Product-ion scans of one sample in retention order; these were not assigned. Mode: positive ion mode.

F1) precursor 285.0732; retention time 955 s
89.031:4
98.997:2
105.004:3
119.063:4
132.035:3
143.054:2
193.112:4
256.214:2
256.718:1
256.846:2
257.073:5
258.092:1
285.075:100

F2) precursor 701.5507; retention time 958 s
104.104:6
105.107:3
121.074:3
124.998:12
162.838:2
184.066:16
295.913:2
478.306:2
512.194:2
587.169:2
683.538:4
684.560:4
686.932:3
701.547:100

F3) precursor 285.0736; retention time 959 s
91.047:4
107.081:4
109.112:5
113.028:4
117.052:8
118.054:4
133.093:4
154.042:3
207.113:2
213.113:2
257.090:5
258.089:4
283.193:4
285.075:100

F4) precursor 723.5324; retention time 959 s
123.110:8
309.964:9
314.948:8
316.043:7
346.984:8
410.320:9
609.133:8
610.155:8
642.729:8
659.850:8
664.486:11
665.473:15
667.258:9
723.523:100

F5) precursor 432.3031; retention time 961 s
95.083:12
105.070:10
107.081:18
123.111:10
136.995:10
141.987:11
161.120:11
321.336:9
339.282:15
340.268:17
342.874:8
393.394:11
414.286:100
428.102:10

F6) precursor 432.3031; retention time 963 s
95.076:14
107.079:28
133.092:15
150.105:13
229.159:11
266.175:9
272.962:14
299.008:17
339.256:10
360.104:11
369.045:14
414.292:100
415.287:16
416.298:12

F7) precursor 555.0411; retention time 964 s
97.006:10
112.014:10
125.006:18
260.060:10
285.078:10
304.002:13
324.051:32
369.039:11
411.873:9
420.309:10
443.139:9
454.283:100
455.300:54
456.294:21

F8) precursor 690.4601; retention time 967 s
104.100:5
338.022:5
342.870:5
357.324:9
367.213:5
478.304:5
480.262:12
489.244:5
499.828:6
539.098:6
590.204:5
645.827:6
673.776:5
690.461:100

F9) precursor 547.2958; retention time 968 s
414.295:100
415.299:33
416.286:6
432.304:17
433.301:5

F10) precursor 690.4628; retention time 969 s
304.927:6
315.233:8
319.045:7
337.159:9
389.932:9
417.065:7
451.215:9
527.844:7
539.312:8
541.702:8
618.812:6
652.012:8
676.469:7
690.463:100

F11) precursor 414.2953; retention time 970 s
75.083:37
101.994:33
105.069:100
140.994:62
161.999:60
253.904:55
264.989:58
267.112:62
280.032:73
335.035:60
339.265:40
353.036:55
353.172:65
370.053:62

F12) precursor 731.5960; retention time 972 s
104.104:6
125.002:7
184.071:5
185.066:2
323.993:2
413.033:2
454.410:3
464.835:3
576.896:3
599.084:3
646.737:3
695.427:3
714.588:4
731.598:100

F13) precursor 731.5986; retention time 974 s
104.102:8
124.995:14
184.075:9
185.075:3
294.865:3
331.169:3
408.831:3
457.923:3
463.281:3
479.309:3
620.430:3
642.570:3
729.615:3
731.604:100

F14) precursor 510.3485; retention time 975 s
104.102:44
124.995:10
277.698:4
331.109:4
332.216:4
340.266:5
346.016:4
354.116:4
422.855:4
437.974:4
466.884:4
492.345:11
508.370:17
510.349:100

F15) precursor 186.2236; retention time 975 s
117.964:38
130.156:100
161.901:19
186.221:42

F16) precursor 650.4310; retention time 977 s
104.101:6
124.994:6
316.837:6
354.903:6
359.072:7
392.768:5
461.923:5
470.860:5
478.332:5
491.998:6
530.981:6
590.782:7
620.182:5
650.428:100

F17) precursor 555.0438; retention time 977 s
112.017:56
124.996:26
324.050:95
326.072:23
371.794:24
373.239:24
379.896:24
396.035:27
415.321:26
441.312:23
454.276:86
455.286:100
470.811:23
526.006:37

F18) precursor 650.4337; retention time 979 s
124.996:18
152.031:7
333.951:8
346.025:8
358.934:7
466.927:10
470.840:7
475.809:9
482.911:7
496.350:7
514.836:7
533.255:8
592.175:8
650.431:100

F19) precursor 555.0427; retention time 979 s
97.003:25
106.022:25
107.052:41
111.003:26
125.006:26
277.020:54
308.066:24
324.062:46
368.058:31
395.340:25
397.055:33
454.288:57
455.294:100
489.825:31

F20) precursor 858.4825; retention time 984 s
104.101:65
269.005:37
325.080:34
357.130:31
503.131:33
518.703:36
521.080:36
539.333:46
601.517:77
665.464:33
723.526:66
723.766:35
724.554:100
725.770:35

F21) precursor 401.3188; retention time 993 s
119.949:21
166.177:13
243.121:9
277.209:99
294.875:17
295.215:100
295.722:11
296.218:25
335.279:20
345.992:28
358.407:10
360.878:18
365.305:66
367.113:23

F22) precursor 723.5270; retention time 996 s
104.107:6
131.080:6
133.084:5
263.250:7
288.235:6
355.908:7
540.471:10
541.455:6
549.980:6
605.298:6
637.944:6
664.475:11
689.525:6
723.528:100

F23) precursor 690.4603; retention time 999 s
104.128:6
109.092:11
124.997:9
184.073:5
356.958:5
435.090:5
444.249:5
479.293:5
491.041:5
533.195:5
584.716:5
633.891:5
688.531:6
690.463:100

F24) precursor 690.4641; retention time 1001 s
125.012:6
270.845:5
341.799:6
355.127:5
421.985:5
427.806:5
442.967:7
478.436:5
491.360:5
509.228:5
598.950:4
610.819:4
682.096:5
690.463:100

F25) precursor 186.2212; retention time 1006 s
70.171:5
76.581:10
118.966:16
130.152:100

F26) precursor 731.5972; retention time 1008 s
98.977:2
104.101:3
124.998:7
133.082:3
184.073:5
265.260:2
278.317:2
316.001:2
367.986:2
547.321:5
554.077:2
625.835:2
680.806:2
731.600:100

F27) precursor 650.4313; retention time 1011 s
104.101:7
124.992:31
184.065:6
292.946:6
325.228:6
346.000:10
351.007:5
403.880:6
474.284:6
495.125:7
535.216:9
538.167:5
647.339:8
650.436:100

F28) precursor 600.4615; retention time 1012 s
133.082:8
160.018:9
301.138:8
327.196:9
333.931:8
341.155:9
369.027:8
371.214:8
415.243:100
416.309:9
428.947:8
461.820:10
486.208:8
556.419:7

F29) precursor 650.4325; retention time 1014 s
104.103:6
124.997:11
184.068:14
272.982:5
277.082:7
380.004:6
381.000:6
440.875:6
448.851:5
520.935:5
535.211:6
604.020:6
605.978:5
650.442:100

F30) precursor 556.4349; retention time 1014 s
112.023:12
125.002:12
257.009:11
285.232:18
290.053:16
302.200:12
323.735:12
324.063:20
325.046:30
327.221:13
363.233:12
371.231:100
396.024:10
539.408:14

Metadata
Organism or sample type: Homo sapiens
MS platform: micrOTOF-Q II
Study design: Hospitalized patients with moderate or severe COVID-19 were enrolled in a randomized trial of chloroquine plus placebo versus chloroquine plus colchicine. Blood samples were profiled by LC-MS metabolomics to describe the clinical profile and systemic inflammation.
Extract: acetonitrile-methanol (1:1)
Method: reverse phase C18, ESI positive, micrOTOF-Q II
Clinical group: COVID-19 (SARS-CoV-2), hospitalized
Material: blood
Title: Randomized clinical trial for the treatment of moderate to severe cases of the disease caused by the new coronavirus-2019 with chloroquine and placebo versus chloroquine and colchicine
